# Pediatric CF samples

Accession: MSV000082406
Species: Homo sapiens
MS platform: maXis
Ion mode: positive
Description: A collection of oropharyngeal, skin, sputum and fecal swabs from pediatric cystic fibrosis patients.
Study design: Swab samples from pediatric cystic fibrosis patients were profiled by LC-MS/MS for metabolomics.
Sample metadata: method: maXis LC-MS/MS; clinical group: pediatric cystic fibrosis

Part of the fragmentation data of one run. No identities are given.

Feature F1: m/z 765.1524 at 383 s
mz 469.0468 abund 1000
mz 451.0370 abund 412
mz 470.0493 abund 189
mz 471.0457 abund 65
mz 452.0376 abund 60
mz 337.1017 abund 48
mz 371.0796 abund 45
mz 669.3306 abund 35
mz 149.0601 abund 28
mz 453.0407 abund 26
mz 389.0899 abund 21

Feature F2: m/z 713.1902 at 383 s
mz 399.0730 abund 1000
mz 417.0857 abund 778
mz 400.0769 abund 245
mz 418.0874 abund 127
mz 371.0806 abund 100
mz 337.1046 abund 61
mz 420.0632 abund 59
mz 389.0910 abund 56
mz 149.0604 abund 50
mz 402.0500 abund 47
mz 401.0808 abund 37
mz 411.0554 abund 32
mz 285.0626 abund 32
mz 373.2215 abund 31

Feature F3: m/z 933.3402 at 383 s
mz 619.2222 abund 1000
mz 620.2279 abund 290
mz 637.2324 abund 261
mz 621.2238 abund 89
mz 669.3291 abund 77
mz 670.3326 abund 47
mz 638.2336 abund 31
mz 469.0482 abund 29
mz 391.2200 abund 21

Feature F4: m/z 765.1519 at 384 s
mz 469.0461 abund 1000
mz 451.0363 abund 397
mz 470.0480 abund 194
mz 471.0486 abund 87
mz 452.0388 abund 86
mz 389.0893 abund 48
mz 371.0784 abund 30
mz 345.0613 abund 22
mz 669.3370 abund 21

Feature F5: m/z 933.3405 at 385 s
mz 619.2243 abund 1000
mz 637.2349 abund 218
mz 620.2306 abund 209
mz 621.2142 abund 73
mz 638.2371 abund 63
mz 669.3362 abund 56
mz 619.3588 abund 34
mz 622.2325 abund 24
mz 618.0806 abund 21
mz 639.2343 abund 20

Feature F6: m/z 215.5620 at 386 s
mz 105.0333 abund 1000
mz 197.0123 abund 850
mz 160.9906 abund 529
mz 179.0027 abund 510
mz 202.0151 abund 273
mz 147.9836 abund 143
mz 198.0144 abund 112
mz 106.0393 abund 102
mz 197.9863 abund 47
mz 179.0806 abund 45
mz 184.1100 abund 45
mz 106.9791 abund 43
mz 138.9992 abund 42
mz 185.0146 abund 41

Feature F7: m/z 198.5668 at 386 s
mz 105.0334 abund 1000
mz 181.0359 abund 975
mz 163.0217 abund 698
mz 101.0229 abund 247
mz 77.0397 abund 170
mz 145.0148 abund 170
mz 179.0028 abund 155
mz 183.0260 abund 152
mz 121.0279 abund 149
mz 135.1135 abund 139
mz 138.0451 abund 136
mz 189.0508 abund 136
mz 137.0465 abund 127
mz 186.0393 abund 121

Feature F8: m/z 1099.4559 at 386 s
mz 1099.4561 abund 1000
mz 491.0266 abund 451
mz 337.1002 abund 350
mz 473.0176 abund 148
mz 1039.4332 abund 111
mz 477.2575 abund 67
mz 598.3098 abund 67
mz 492.0251 abund 58
mz 787.1254 abund 57
mz 418.2416 abund 53
mz 786.2292 abund 52
mz 375.1132 abund 52
mz 787.1846 abund 51
mz 417.2496 abund 45

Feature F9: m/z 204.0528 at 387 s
mz 105.0332 abund 1000
mz 197.0121 abund 904
mz 179.0028 abund 696
mz 160.9882 abund 412
mz 202.0145 abund 270
mz 163.0296 abund 175
mz 184.0053 abund 162
mz 185.0047 abund 151
mz 93.0106 abund 113
mz 144.0962 abund 104
mz 121.0617 abund 104
mz 77.0401 abund 98
mz 170.1049 abund 94
mz 106.0376 abund 92

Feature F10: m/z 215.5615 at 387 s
mz 197.0107 abund 1000
mz 105.0336 abund 976
mz 179.0004 abund 449
mz 160.9922 abund 410
mz 202.0141 abund 319
mz 165.9947 abund 227
mz 184.0027 abund 171
mz 207.0556 abund 61
mz 199.0481 abund 54
mz 53.0834 abund 51
mz 183.8984 abund 51
mz 207.0098 abund 48
mz 180.0021 abund 46
mz 181.0367 abund 44

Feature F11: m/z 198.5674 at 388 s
mz 105.0331 abund 1000
mz 181.0358 abund 407
mz 163.0233 abund 323
mz 182.0404 abund 155
mz 77.0371 abund 134
mz 119.0353 abund 127
mz 197.0113 abund 126
mz 166.0185 abund 121
mz 96.0178 abund 111
mz 178.9903 abund 94
mz 165.0189 abund 91
mz 118.0050 abund 82
mz 138.0490 abund 82
mz 152.0484 abund 81

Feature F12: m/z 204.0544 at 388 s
mz 105.0333 abund 1000
mz 197.0108 abund 893
mz 160.9903 abund 884
mz 178.9999 abund 549
mz 202.0128 abund 249
mz 147.9843 abund 182
mz 184.0050 abund 139
mz 175.0266 abund 104
mz 121.0620 abund 77
mz 199.0428 abund 72
mz 186.1078 abund 71
mz 159.1125 abund 62
mz 165.9926 abund 60
mz 84.9569 abund 58

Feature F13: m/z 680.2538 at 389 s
mz 365.1347 abund 1000
mz 337.1032 abund 525
mz 366.1390 abund 226
mz 338.1054 abund 90
mz 367.1401 abund 39
mz 365.1883 abund 22

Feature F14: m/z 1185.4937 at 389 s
mz 1185.4926 abund 1000
mz 337.1030 abund 183
mz 563.3012 abund 53
mz 503.2805 abund 53
mz 338.0996 abund 52
mz 1125.4716 abund 47
mz 781.2053 abund 45
mz 1126.4806 abund 44
mz 1180.5286 abund 42
mz 553.1718 abund 38
mz 547.2985 abund 38
mz 852.5810 abund 38
mz 833.2427 abund 37
mz 865.3881 abund 36

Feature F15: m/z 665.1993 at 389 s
mz 337.1027 abund 1000
mz 353.0796 abund 499
mz 338.1057 abund 252
mz 149.0609 abund 126
mz 373.2257 abund 118
mz 334.0961 abund 105
mz 391.2299 abund 96
mz 354.0846 abund 75
mz 525.1763 abund 53
mz 349.1974 abund 43
mz 351.0823 abund 40
mz 351.1958 abund 39
mz 357.2534 abund 39
mz 663.4221 abund 38

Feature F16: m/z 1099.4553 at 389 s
mz 1099.4580 abund 1000
mz 491.0270 abund 337
mz 337.1013 abund 185
mz 492.0331 abund 73
mz 338.1127 abund 68
mz 785.1729 abund 54
mz 787.1409 abund 53
mz 473.0148 abund 51
mz 784.3517 abund 49
mz 281.1384 abund 47
mz 185.1146 abund 46
mz 476.1652 abund 45
mz 764.6435 abund 45
mz 476.2817 abund 43

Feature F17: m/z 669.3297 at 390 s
mz 373.2250 abund 1000
mz 391.2356 abund 447
mz 355.2143 abund 264
mz 374.2292 abund 252
mz 353.0768 abund 251
mz 669.3247 abund 165
mz 337.1031 abund 158
mz 392.2428 abund 146
mz 371.2101 abund 119
mz 247.0851 abund 105
mz 354.0823 abund 102
mz 261.1046 abund 60
mz 525.1772 abund 53
mz 338.1091 abund 52

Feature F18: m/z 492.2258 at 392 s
mz 334.0952 abund 1000
mz 149.0582 abund 221
mz 475.1031 abund 188
mz 371.0760 abund 121
mz 105.0340 abund 95
mz 335.0975 abund 83
mz 389.0924 abund 61
mz 476.1008 abund 55
mz 337.0981 abund 53
mz 334.6568 abund 49
mz 150.0667 abund 42
mz 282.0768 abund 40
mz 274.0963 abund 39
mz 326.1601 abund 37

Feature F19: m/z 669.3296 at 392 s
mz 337.1039 abund 1000
mz 338.1053 abund 193
mz 373.2251 abund 152
mz 353.0801 abund 120
mz 391.2301 abund 117
mz 233.0778 abund 84
mz 355.2113 abund 79
mz 371.2072 abund 42
mz 374.2293 abund 39
mz 669.3306 abund 35
mz 355.0753 abund 30
mz 337.2341 abund 27
mz 371.0914 abund 26
mz 399.0710 abund 25

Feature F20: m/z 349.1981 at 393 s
mz 121.0284 abund 1000
mz 165.0543 abund 603
mz 105.0347 abund 585
mz 149.0597 abund 560
mz 215.0210 abund 94
mz 122.0321 abund 69
mz 150.0622 abund 61
mz 179.0015 abund 53
mz 123.0257 abund 40
mz 106.0340 abund 37
mz 143.0130 abund 37
mz 265.1183 abund 30
mz 137.1330 abund 29
mz 111.0812 abund 28

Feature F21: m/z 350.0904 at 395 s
mz 165.0546 abund 1000
mz 149.0597 abund 948
mz 233.0774 abund 884
mz 121.0283 abund 600
mz 150.0638 abund 131
mz 122.0309 abund 125
mz 105.0368 abund 97
mz 166.0616 abund 69
mz 251.1166 abund 61
mz 289.2183 abund 37
mz 164.1064 abund 35
mz 241.0410 abund 34
mz 96.0893 abund 34
mz 149.1239 abund 33

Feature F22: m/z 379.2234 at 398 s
mz 175.0152 abund 1000
mz 176.0179 abund 170
mz 193.0237 abund 164
mz 173.0607 abund 76
mz 355.1126 abund 71
mz 248.0832 abund 64
mz 154.0139 abund 64
mz 100.9897 abund 62
mz 235.0828 abund 62
mz 296.9120 abund 59
mz 91.0542 abund 58
mz 111.0797 abund 56
mz 197.0102 abund 56
mz 205.0694 abund 54

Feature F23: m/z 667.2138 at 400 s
mz 337.1043 abund 1000
mz 351.1187 abund 993
mz 338.1052 abund 238
mz 352.1220 abund 205
mz 233.0789 abund 40
mz 353.1158 abund 38
mz 353.0863 abund 34
mz 149.0615 abund 27
mz 339.1079 abund 21
mz 665.4460 abund 21
mz 665.3505 abund 20

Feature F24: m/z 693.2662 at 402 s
mz 365.1355 abund 1000
mz 351.1192 abund 732
mz 366.1399 abund 182
mz 352.1187 abund 90
mz 381.1121 abund 32
mz 379.2154 abund 31
mz 337.0982 abund 28
mz 367.1407 abund 28
mz 189.1248 abund 27
mz 351.1878 abund 27
mz 261.1072 abund 26
mz 353.1204 abund 25
mz 265.1693 abund 24
mz 338.1055 abund 20

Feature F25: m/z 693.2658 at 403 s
mz 365.1348 abund 1000
mz 351.1190 abund 661
mz 366.1373 abund 151
mz 352.1208 abund 131
mz 367.1448 abund 33
mz 337.1003 abund 24

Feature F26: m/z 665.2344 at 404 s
mz 351.1187 abund 1000
mz 337.1029 abund 707
mz 352.1220 abund 197
mz 338.1066 abund 155
mz 345.1809 abund 69
mz 353.1281 abund 33
mz 339.1084 abund 31

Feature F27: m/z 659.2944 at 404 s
mz 345.1771 abund 1000
mz 346.1788 abund 152
mz 337.1005 abund 151
mz 149.0597 abund 112
mz 163.0737 abund 99
mz 289.1156 abund 96
mz 351.1191 abund 72
mz 247.2027 abund 36
mz 347.1902 abund 35
mz 338.1114 abund 31
mz 365.1446 abund 27
mz 329.1302 abund 25
mz 323.1961 abund 24
mz 215.0429 abund 23

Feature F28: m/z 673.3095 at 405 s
mz 345.1811 abund 1000
mz 163.0746 abund 276
mz 149.0560 abund 182
mz 351.1202 abund 168
mz 346.1807 abund 140
mz 337.1024 abund 136
mz 352.1247 abund 69
mz 366.1346 abund 65
mz 289.1147 abund 57
mz 247.2036 abund 56
mz 311.2559 abund 52
mz 133.0929 abund 50
mz 164.0788 abund 50
mz 338.1117 abund 47

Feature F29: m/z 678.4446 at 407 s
mz 365.1347 abund 1000
mz 337.1029 abund 488
mz 133.0866 abund 169
mz 366.1385 abund 146
mz 177.1133 abund 106
mz 338.1064 abund 106
mz 291.2336 abund 67
mz 247.2022 abund 48
mz 221.1390 abund 37
mz 89.0614 abund 31
mz 131.0722 abund 29
mz 283.1707 abund 28
mz 265.1611 abund 28
mz 495.2522 abund 27

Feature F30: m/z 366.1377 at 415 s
mz 366.1377 abund 1000
mz 105.0328 abund 596
mz 106.0359 abund 178
mz 237.0425 abund 130
mz 219.0237 abund 117
mz 178.9996 abund 109
mz 178.0695 abund 107
mz 331.2147 abund 101
mz 295.0775 abund 98
mz 233.1626 abund 96
mz 243.1039 abund 94
mz 216.0249 abund 89
mz 137.0933 abund 87
mz 215.0329 abund 86

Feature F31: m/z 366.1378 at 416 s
mz 366.1371 abund 1000
mz 105.0343 abund 557
mz 134.0351 abund 289
mz 163.0707 abund 270
mz 215.0437 abund 270
mz 203.0652 abund 259
mz 321.1226 abund 240
mz 161.9931 abund 222
mz 133.0973 abund 219
mz 331.2044 abund 210
mz 159.1076 abund 196
mz 237.0285 abund 185
mz 261.1026 abund 183
mz 285.1511 abund 183

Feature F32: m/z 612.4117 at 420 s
mz 291.2306 abund 1000
mz 133.0856 abund 973
mz 177.1112 abund 865
mz 247.2047 abund 575
mz 89.0605 abund 320
mz 221.1378 abund 312
mz 165.0901 abund 292
mz 451.2283 abund 210
mz 612.4120 abund 199
mz 175.0950 abund 198
mz 335.2560 abund 184
mz 292.2328 abund 184
mz 283.1738 abund 182
mz 166.0915 abund 179

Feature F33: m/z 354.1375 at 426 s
mz 105.0333 abund 1000
mz 163.0750 abund 449
mz 199.0454 abund 153
mz 106.0361 abund 104
mz 303.0702 abund 70
mz 343.1010 abund 63
mz 181.0340 abund 45
mz 239.0774 abund 41
mz 164.0786 abund 40
mz 200.0488 abund 35
mz 285.0587 abund 33
mz 325.0874 abund 31
mz 201.0400 abund 27
mz 281.0987 abund 24

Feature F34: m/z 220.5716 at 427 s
mz 215.0226 abund 1000
mz 105.0333 abund 740
mz 160.9919 abund 342
mz 199.0467 abund 308
mz 197.0099 abund 258
mz 106.0353 abund 171
mz 216.0233 abund 157
mz 77.0382 abund 151
mz 184.0029 abund 110
mz 202.0125 abund 104
mz 179.0000 abund 103
mz 179.1197 abund 85
mz 117.0756 abund 76
mz 160.1131 abund 69

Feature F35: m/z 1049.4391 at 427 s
mz 707.2906 abund 1000
mz 708.2949 abund 399
mz 709.2970 abund 155
mz 725.3008 abund 120
mz 726.3051 abund 71
mz 365.1316 abund 49
mz 727.2977 abund 21

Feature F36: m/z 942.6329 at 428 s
mz 942.6351 abund 1000
mz 177.1109 abund 497
mz 133.0869 abund 443
mz 291.2285 abund 407
mz 247.2038 abund 224
mz 365.1350 abund 192
mz 221.1392 abund 155
mz 89.0615 abund 139
mz 925.6070 abund 133
mz 599.0142 abund 119
mz 926.6212 abund 109
mz 131.0693 abund 101
mz 178.1158 abund 91
mz 317.2483 abund 87

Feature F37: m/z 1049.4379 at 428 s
mz 707.2884 abund 1000
mz 708.2950 abund 429
mz 725.2999 abund 139
mz 709.2960 abund 118
mz 726.3033 abund 59
mz 711.2896 abund 30
mz 710.3008 abund 25

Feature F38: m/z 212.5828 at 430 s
mz 105.0339 abund 1000
mz 199.0455 abund 868
mz 200.0461 abund 372
mz 201.0426 abund 207
mz 181.0340 abund 205
mz 106.0393 abund 192
mz 145.0139 abund 107
mz 182.0280 abund 95
mz 163.0220 abund 86
mz 203.0525 abund 74
mz 197.0100 abund 63
mz 160.9888 abund 58
mz 137.0410 abund 56
mz 130.0691 abund 53

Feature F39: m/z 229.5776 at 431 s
mz 215.0209 abund 1000
mz 105.0336 abund 398
mz 197.0103 abund 342
mz 160.9907 abund 202
mz 179.0036 abund 126
mz 77.0389 abund 58
mz 216.0267 abund 52
mz 109.1011 abund 43
mz 184.0018 abund 35
mz 106.0433 abund 33
mz 124.9902 abund 31
mz 110.9776 abund 27
mz 107.0846 abund 26
mz 215.0588 abund 26

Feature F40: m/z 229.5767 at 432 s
mz 215.0223 abund 1000
mz 105.0341 abund 564
mz 197.0117 abund 453
mz 179.0015 abund 193
mz 160.9915 abund 151
mz 77.0378 abund 43
mz 184.0065 abund 42
mz 202.0106 abund 41
mz 147.9875 abund 30
mz 216.0299 abund 29
mz 116.9999 abund 27
mz 173.0630 abund 24
mz 212.0248 abund 24
mz 181.0287 abund 20

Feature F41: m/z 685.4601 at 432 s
mz 341.2676 abund 1000
mz 365.1350 abund 713
mz 133.0868 abund 485
mz 683.4269 abund 404
mz 177.1119 abund 323
mz 343.2197 abund 265
mz 342.2665 abund 218
mz 305.2477 abund 201
mz 368.1454 abund 179
mz 671.4926 abund 178
mz 683.3298 abund 164
mz 163.0743 abund 162
mz 175.0961 abund 158
mz 87.0454 abund 138

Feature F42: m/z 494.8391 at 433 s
mz 133.0869 abund 1000
mz 177.1123 abund 432
mz 241.2143 abund 303
mz 163.0744 abund 271
mz 166.0913 abund 224
mz 365.1342 abund 202
mz 85.1017 abund 189
mz 105.0340 abund 162
mz 479.0681 abund 153
mz 493.3118 abund 134
mz 346.1922 abund 126
mz 221.1384 abund 125
mz 475.3373 abund 122
mz 188.1064 abund 119

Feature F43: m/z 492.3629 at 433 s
mz 133.0852 abund 1000
mz 89.0607 abund 444
mz 177.1098 abund 345
mz 105.0357 abund 324
mz 102.0671 abund 242
mz 221.1386 abund 240
mz 175.1326 abund 210
mz 309.1884 abund 173
mz 261.2201 abund 169
mz 283.1780 abund 162
mz 489.3311 abund 157
mz 117.0956 abund 137
mz 487.1533 abund 133
mz 241.2098 abund 114

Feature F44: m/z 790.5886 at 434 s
mz 133.0864 abund 1000
mz 177.1116 abund 897
mz 790.5847 abund 748
mz 773.5582 abund 346
mz 184.0744 abund 344
mz 445.2255 abund 256
mz 221.1380 abund 247
mz 787.4536 abund 236
mz 175.0978 abund 198
mz 131.0686 abund 125
mz 591.3554 abund 124
mz 788.5681 abund 117
mz 774.5621 abund 114
mz 788.4750 abund 114

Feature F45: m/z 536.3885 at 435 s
mz 133.0849 abund 1000
mz 177.1126 abund 508
mz 362.1282 abund 252
mz 89.0586 abund 250
mz 503.1329 abund 197
mz 163.0749 abund 193
mz 533.3347 abund 188
mz 283.1700 abund 139
mz 301.1093 abund 129
mz 375.1937 abund 128
mz 451.2319 abund 128
mz 534.3276 abund 118
mz 195.1254 abund 109
mz 365.1340 abund 105

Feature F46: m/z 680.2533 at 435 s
mz 365.1346 abund 1000
mz 337.1031 abund 342
mz 366.1376 abund 232
mz 338.1057 abund 65
mz 341.2646 abund 52
mz 367.1386 abund 37
mz 337.2012 abund 25
mz 243.0964 abund 24
mz 291.2298 abund 21
mz 133.0845 abund 21

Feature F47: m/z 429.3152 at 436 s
mz 429.3167 abund 1000
mz 163.0817 abund 20
mz 215.0194 abund 18
mz 331.1864 abund 15
mz 197.0109 abund 14
mz 311.1973 abund 13
mz 337.2021 abund 13
mz 371.0843 abund 12
mz 91.0587 abund 11
mz 161.9959 abund 11
mz 197.1023 abund 11
mz 131.0854 abund 11
mz 111.0421 abund 11
mz 207.0521 abund 11

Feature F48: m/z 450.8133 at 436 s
mz 283.0937 abund 1000
mz 133.0845 abund 944
mz 241.2152 abund 824
mz 177.1094 abund 395
mz 309.1912 abund 380
mz 89.0593 abund 376
mz 97.1018 abund 321
mz 327.1989 abund 292
mz 195.0847 abund 280
mz 239.1053 abund 268
mz 355.2166 abund 260
mz 284.1454 abund 251
mz 149.0643 abund 244
mz 283.1663 abund 241

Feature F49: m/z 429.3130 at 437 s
mz 429.3177 abund 1000
mz 197.1331 abund 33
mz 179.0007 abund 29
mz 91.0520 abund 27
mz 163.0247 abund 27
mz 393.2057 abund 26
mz 410.1696 abund 25
mz 207.0485 abund 24
mz 289.1577 abund 22
mz 337.2056 abund 20
mz 355.2159 abund 19
mz 409.2606 abund 18
mz 215.0152 abund 18
mz 243.1398 abund 18

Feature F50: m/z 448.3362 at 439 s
mz 177.1119 abund 1000
mz 133.0850 abund 765
mz 283.1710 abund 368
mz 221.1379 abund 342
mz 163.0742 abund 302
mz 89.0612 abund 293
mz 415.2458 abund 285
mz 340.2082 abund 262
mz 333.1818 abund 251
mz 134.0891 abund 243
mz 437.2451 abund 212
mz 355.2139 abund 203
mz 162.0557 abund 185
mz 175.0959 abund 177

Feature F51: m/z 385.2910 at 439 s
mz 385.2881 abund 1000
mz 251.0880 abund 131
mz 131.0829 abund 96
mz 277.0988 abund 79
mz 213.1299 abund 71
mz 225.0628 abund 64
mz 237.1539 abund 58
mz 181.1198 abund 56
mz 207.1002 abund 53
mz 273.2599 abund 53
mz 119.0037 abund 51
mz 146.0149 abund 51
mz 295.2583 abund 51
mz 327.1955 abund 46

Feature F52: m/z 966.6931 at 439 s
mz 966.6943 abund 1000
mz 177.1128 abund 326
mz 133.0870 abund 319
mz 949.6603 abund 187
mz 134.0879 abund 143
mz 315.2863 abund 103
mz 89.0602 abund 100
mz 221.1362 abund 99
mz 423.2025 abund 93
mz 183.2131 abund 91
mz 950.6744 abund 90
mz 365.1336 abund 86
mz 271.2643 abund 81
mz 489.2645 abund 79

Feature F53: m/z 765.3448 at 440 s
mz 365.1345 abund 1000
mz 423.1970 abund 414
mz 366.1392 abund 213
mz 424.1994 abund 67
mz 367.1414 abund 60

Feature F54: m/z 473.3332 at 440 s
mz 471.1392 abund 1000
mz 133.0871 abund 194
mz 275.1520 abund 173
mz 177.1108 abund 168
mz 149.0574 abund 110
mz 222.1429 abund 70
mz 89.0579 abund 67
mz 293.1665 abund 67
mz 333.1922 abund 60
mz 337.2004 abund 59
mz 457.3212 abund 58
mz 283.1738 abund 58
mz 311.1775 abund 57
mz 233.0781 abund 56

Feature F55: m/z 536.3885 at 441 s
mz 133.0859 abund 1000
mz 177.1111 abund 345
mz 221.1360 abund 277
mz 89.0613 abund 234
mz 265.1634 abund 182
mz 166.0882 abund 168
mz 178.1188 abund 163
mz 183.2090 abund 156
mz 283.1764 abund 139
mz 239.1518 abund 123
mz 199.1243 abund 109
mz 261.1091 abund 108
mz 241.2136 abund 105
mz 188.1014 abund 104

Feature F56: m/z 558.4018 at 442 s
mz 163.0760 abund 1000
mz 133.0853 abund 819
mz 149.0598 abund 660
mz 371.2425 abund 438
mz 397.2181 abund 402
mz 227.1274 abund 337
mz 177.1085 abund 274
mz 189.1113 abund 264
mz 221.1389 abund 241
mz 541.3346 abund 236
mz 193.0861 abund 231
mz 415.2282 abund 202
mz 307.1189 abund 193
mz 365.1562 abund 192

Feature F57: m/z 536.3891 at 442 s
mz 133.0860 abund 1000
mz 177.1114 abund 798
mz 221.1404 abund 322
mz 309.1946 abund 288
mz 283.1726 abund 227
mz 315.2915 abund 206
mz 371.2177 abund 184
mz 533.3480 abund 167
mz 355.2248 abund 162
mz 265.1656 abund 152
mz 533.3953 abund 152
mz 353.2066 abund 149
mz 199.1246 abund 148
mz 87.0452 abund 143

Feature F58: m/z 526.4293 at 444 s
mz 184.0713 abund 1000
mz 133.0847 abund 620
mz 177.1122 abund 519
mz 327.2010 abund 454
mz 149.0589 abund 316
mz 509.3951 abund 304
mz 89.0580 abund 253
mz 233.0811 abund 216
mz 283.1675 abund 211
mz 524.3661 abund 197
mz 523.2999 abund 164
mz 494.3091 abund 152
mz 221.1363 abund 148
mz 104.1085 abund 120

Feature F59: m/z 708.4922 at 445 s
mz 708.4922 abund 1000
mz 365.1346 abund 484
mz 366.1367 abund 96
mz 184.0728 abund 22
mz 367.1398 abund 14

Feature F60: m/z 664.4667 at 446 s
mz 664.4662 abund 1000
mz 184.0728 abund 249
mz 365.1328 abund 137
mz 366.1385 abund 48
mz 661.4536 abund 21
mz 185.0732 abund 16
mz 662.4636 abund 15
mz 337.1017 abund 14
mz 319.2203 abund 12

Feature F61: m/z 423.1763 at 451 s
mz 423.1736 abund 1000
mz 152.9947 abund 276
mz 301.1412 abund 231
mz 180.9910 abund 162
mz 302.1436 abund 130
mz 153.9994 abund 108
mz 96.0498 abund 106
mz 215.9958 abund 104
mz 144.0667 abund 101
mz 252.1548 abund 98
mz 105.0344 abund 91
mz 151.1034 abund 91
mz 182.0949 abund 91
mz 189.0612 abund 91

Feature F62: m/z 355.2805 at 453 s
mz 355.2797 abund 1000
mz 337.2146 abund 115
mz 243.1061 abund 90
mz 207.0845 abund 72
mz 353.2620 abund 64
mz 163.0797 abund 64
mz 353.1977 abund 58
mz 261.1117 abund 56
mz 339.2250 abund 55
mz 191.0718 abund 54
mz 173.0681 abund 52
mz 239.1134 abund 50
mz 215.0143 abund 50
mz 338.2126 abund 48

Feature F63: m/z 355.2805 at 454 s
mz 355.2808 abund 1000
mz 337.2148 abund 102
mz 173.0660 abund 78
mz 163.0635 abund 75
mz 319.2116 abund 75
mz 161.0702 abund 69
mz 153.0360 abund 65
mz 273.1844 abund 64
mz 243.1034 abund 64
mz 143.0217 abund 50
mz 331.1747 abund 48
mz 245.0663 abund 47
mz 119.0482 abund 44
mz 205.0814 abund 44

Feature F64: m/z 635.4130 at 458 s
mz 635.4127 abund 1000
mz 337.1022 abund 294
mz 633.4268 abund 268
mz 338.1095 abund 79
mz 365.1285 abund 56
mz 632.4263 abund 50
mz 591.3777 abund 49
mz 341.2051 abund 37
mz 319.2251 abund 37
mz 575.4142 abund 31
mz 184.0742 abund 26
mz 321.1292 abund 26
mz 496.4366 abund 24
mz 394.1184 abund 22

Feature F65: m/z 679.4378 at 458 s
mz 365.1341 abund 1000
mz 679.4404 abund 489
mz 337.1040 abund 462
mz 677.4708 abund 221
mz 366.1382 abund 173
mz 338.1059 abund 113
mz 355.2806 abund 38
mz 367.1384 abund 36
mz 243.0978 abund 28
mz 365.1972 abund 21
mz 498.3769 abund 20

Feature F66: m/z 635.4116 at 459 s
mz 635.4124 abund 1000
mz 633.4399 abund 513
mz 337.1025 abund 251
mz 632.4109 abund 62
mz 338.1063 abund 56
mz 591.3876 abund 35
mz 319.2203 abund 34
mz 365.1401 abund 32
mz 343.2286 abund 30
mz 311.2532 abund 24
mz 251.0801 abund 23
mz 347.2694 abund 21
mz 459.1541 abund 20
mz 197.1138 abund 20

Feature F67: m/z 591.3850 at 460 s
mz 591.3859 abund 1000
mz 589.4186 abund 467
mz 589.3962 abund 455
mz 355.2791 abund 54
mz 589.3358 abund 52
mz 337.1028 abund 48
mz 403.1431 abund 39
mz 547.3425 abund 33
mz 225.0937 abund 29
mz 507.2566 abund 26
mz 589.5311 abund 26
mz 522.8086 abund 24
mz 357.2345 abund 24
mz 89.0620 abund 22

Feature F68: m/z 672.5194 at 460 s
mz 355.2788 abund 1000
mz 133.0844 abund 446
mz 356.2852 abund 436
mz 177.1134 abund 156
mz 459.2769 abund 134
mz 672.5185 abund 104
mz 89.0630 abund 83
mz 163.0747 abund 80
mz 134.0904 abund 74
mz 105.0322 abund 68
mz 655.4954 abund 57
mz 309.1883 abund 57
mz 161.1170 abund 56
mz 227.1240 abund 53

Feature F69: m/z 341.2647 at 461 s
mz 105.0341 abund 1000
mz 341.2626 abund 396
mz 163.0774 abund 292
mz 192.0990 abund 99
mz 303.1214 abund 93
mz 301.2008 abund 92
mz 199.1462 abund 90
mz 112.0296 abund 81
mz 284.2372 abund 78
mz 265.1632 abund 76
mz 179.0530 abund 75
mz 107.0870 abund 74
mz 170.0413 abund 71
mz 275.0886 abund 71

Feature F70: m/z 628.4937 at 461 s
mz 337.1036 abund 1000
mz 133.0845 abund 283
mz 338.1099 abund 269
mz 177.1122 abund 223
mz 311.2562 abund 201
mz 411.3586 abund 153
mz 412.3614 abund 137
mz 89.0612 abund 124
mz 175.0944 abund 118
mz 415.2518 abund 110
mz 103.0413 abund 109
mz 628.5026 abund 95
mz 103.0756 abund 91
mz 611.4813 abund 89

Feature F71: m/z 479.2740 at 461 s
mz 219.0049 abund 1000
mz 136.9994 abund 428
mz 191.0093 abund 233
mz 200.9927 abund 140
mz 133.0856 abund 102
mz 237.0147 abund 65
mz 293.0801 abund 57
mz 220.0062 abund 56
mz 283.1747 abund 52
mz 89.0608 abund 50
mz 349.1389 abund 45
mz 163.0150 abund 39
mz 172.9969 abund 38
mz 147.0212 abund 37

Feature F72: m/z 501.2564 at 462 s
mz 501.2562 abund 1000
mz 445.1964 abund 344
mz 215.0422 abund 250
mz 371.1220 abund 211
mz 399.1895 abund 156
mz 401.2055 abund 116
mz 427.1852 abund 104
mz 343.1255 abund 86
mz 446.1913 abund 82
mz 327.1337 abund 76
mz 233.0552 abund 53
mz 389.1383 abund 52
mz 400.1904 abund 48
mz 345.1458 abund 44

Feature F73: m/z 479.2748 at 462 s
mz 219.0048 abund 1000
mz 137.0000 abund 328
mz 191.0095 abund 238
mz 200.9937 abund 180
mz 237.0139 abund 70
mz 147.0192 abund 68
mz 220.0083 abund 60
mz 133.0865 abund 59
mz 275.0677 abund 57
mz 283.1739 abund 52
mz 293.0762 abund 45
mz 89.0606 abund 38
mz 172.9993 abund 38
mz 175.0142 abund 33

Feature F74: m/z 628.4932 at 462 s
mz 337.1027 abund 1000
mz 338.1094 abund 394
mz 133.0851 abund 316
mz 89.0610 abund 238
mz 611.4696 abund 190
mz 393.3529 abund 175
mz 411.3607 abund 174
mz 177.1126 abund 150
mz 311.2616 abund 122
mz 628.4998 abund 119
mz 221.1375 abund 118
mz 103.0399 abund 103
mz 312.2582 abund 98
mz 415.2523 abund 92

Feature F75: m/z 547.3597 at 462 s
mz 547.3588 abund 1000
mz 545.3655 abund 845
mz 337.1005 abund 382
mz 233.0728 abund 117
mz 338.1074 abund 91
mz 487.3556 abund 72
mz 503.3222 abund 71
mz 261.1086 abund 51
mz 159.1107 abund 50
mz 450.2819 abund 47
mz 253.1762 abund 42
mz 277.0919 abund 42
mz 522.3434 abund 41
mz 341.2424 abund 39

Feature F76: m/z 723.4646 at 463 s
mz 723.4620 abund 1000
mz 721.5040 abund 593
mz 184.0734 abund 95
mz 355.2746 abund 54
mz 502.2669 abund 31
mz 384.7239 abund 29
mz 340.2851 abund 28
mz 85.0119 abund 24
mz 409.1862 abund 23
mz 580.5735 abund 23
mz 363.1726 abund 23
mz 95.0881 abund 22
mz 679.4225 abund 21
mz 696.4477 abund 21

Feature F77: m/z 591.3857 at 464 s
mz 589.4246 abund 1000
mz 591.3878 abund 500
mz 409.3487 abund 84
mz 261.1080 abund 44
mz 410.3559 abund 42
mz 149.0642 abund 37
mz 531.3825 abund 36
mz 311.2474 abund 35
mz 289.1081 abund 32
mz 303.1121 abund 32
mz 325.2002 abund 32
mz 335.2164 abund 29
mz 547.3520 abund 28
mz 164.0814 abund 28

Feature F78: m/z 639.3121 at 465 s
mz 325.1966 abund 1000
mz 337.1034 abund 754
mz 326.2005 abund 157
mz 338.1073 abund 135
mz 636.4205 abund 47
mz 217.1057 abund 32
mz 637.4064 abund 27
mz 269.1365 abund 26
mz 327.2021 abund 23
mz 339.1104 abund 22

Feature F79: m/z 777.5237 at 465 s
mz 445.2316 abund 1000
mz 355.2802 abund 981
mz 446.2339 abund 218
mz 356.2826 abund 189
mz 389.1676 abund 40
mz 447.2363 abund 38
mz 423.2477 abund 33
mz 357.2880 abund 29
mz 237.0490 abund 22
mz 424.2496 abund 21

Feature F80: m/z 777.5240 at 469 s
mz 445.2308 abund 1000
mz 355.2802 abund 849
mz 446.2339 abund 244
mz 356.2836 abund 175
mz 389.1699 abund 45
mz 447.2372 abund 42
mz 357.2867 abund 26

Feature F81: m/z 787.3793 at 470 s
mz 445.2313 abund 1000
mz 446.2368 abund 170
mz 184.0725 abund 132
mz 389.1660 abund 60
mz 603.5393 abund 29
mz 355.2863 abund 26
mz 447.2423 abund 23

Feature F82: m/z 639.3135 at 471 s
mz 325.1971 abund 1000
mz 337.1030 abund 761
mz 326.1988 abund 202
mz 338.1071 abund 164
mz 355.2823 abund 45
mz 339.1042 abund 30
mz 325.1530 abund 28
mz 311.2485 abund 22

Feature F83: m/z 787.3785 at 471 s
mz 445.2308 abund 1000
mz 446.2323 abund 202
mz 184.0731 abund 184
mz 389.1674 abund 46
mz 447.2354 abund 30
mz 133.0865 abund 28

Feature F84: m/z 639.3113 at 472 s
mz 325.1977 abund 1000
mz 337.1038 abund 913
mz 338.1079 abund 210
mz 326.1999 abund 144
mz 339.1100 abund 61
mz 355.2801 abund 54
mz 343.2206 abund 46
mz 373.2245 abund 37
mz 637.3460 abund 30
mz 355.2128 abund 29
mz 269.1340 abund 28
mz 337.1960 abund 26
mz 636.4502 abund 24
mz 327.2049 abund 22

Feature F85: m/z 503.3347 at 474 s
mz 501.3731 abund 1000
mz 503.3354 abund 331
mz 485.3165 abund 137
mz 443.3290 abund 94
mz 369.3116 abund 61
mz 439.3193 abund 45
mz 501.2651 abund 40
mz 486.3496 abund 34
mz 459.2742 abund 31
mz 444.3446 abund 28
mz 371.1166 abund 27
mz 298.0854 abund 26
mz 381.3086 abund 25
mz 319.1339 abund 24

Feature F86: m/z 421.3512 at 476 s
mz 152.9946 abund 1000
mz 180.9892 abund 866
mz 162.9795 abund 546
mz 134.9836 abund 359
mz 199.0007 abund 179
mz 153.9998 abund 88
mz 171.0034 abund 76
mz 106.9902 abund 44
mz 181.9957 abund 37
mz 140.9132 abund 31
mz 133.0876 abund 31
mz 154.9430 abund 30
mz 131.0828 abund 30
mz 135.9874 abund 30

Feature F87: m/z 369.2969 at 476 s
mz 369.2950 abund 1000
mz 124.0842 abund 92
mz 164.9157 abund 70
mz 197.0165 abund 70
mz 307.1188 abund 70
mz 111.0408 abund 69
mz 340.2089 abund 69
mz 354.2719 abund 69
mz 143.0329 abund 67
mz 209.1235 abund 64
mz 255.0640 abund 64
mz 143.0811 abund 63
mz 305.2742 abund 63
mz 203.0784 abund 60

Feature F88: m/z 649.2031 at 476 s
mz 337.1031 abund 1000
mz 649.2030 abund 156
mz 338.1078 abund 141
mz 149.0589 abund 93
mz 647.4131 abund 72
mz 527.1727 abund 58
mz 365.1353 abund 49
mz 528.1827 abund 24
mz 355.2763 abund 23

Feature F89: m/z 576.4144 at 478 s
mz 576.4156 abund 1000
mz 397.3445 abund 821
mz 337.1028 abund 283
mz 398.3488 abund 193
mz 365.1369 abund 118
mz 261.1114 abund 102
mz 415.3616 abund 61
mz 338.1104 abund 44
mz 165.0899 abund 40
mz 366.1385 abund 39
mz 247.2080 abund 35
mz 379.3374 abund 33
mz 199.1479 abund 30
mz 403.2288 abund 30

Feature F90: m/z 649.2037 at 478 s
mz 337.1035 abund 1000
mz 649.2017 abund 316
mz 338.1064 abund 143
mz 149.0602 abund 86
mz 647.4113 abund 64
mz 365.1319 abund 35
mz 527.1620 abund 31
mz 150.0629 abund 28

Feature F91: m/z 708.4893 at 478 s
mz 365.1357 abund 1000
mz 528.4225 abund 421
mz 184.0738 abund 303
mz 366.1339 abund 133
mz 529.4337 abund 118
mz 154.0878 abund 95
mz 510.4131 abund 89
mz 190.1099 abund 66
mz 355.2817 abund 51
mz 149.0600 abund 47
mz 185.0744 abund 45
mz 337.1002 abund 40
mz 279.2490 abund 39
mz 333.1087 abund 39
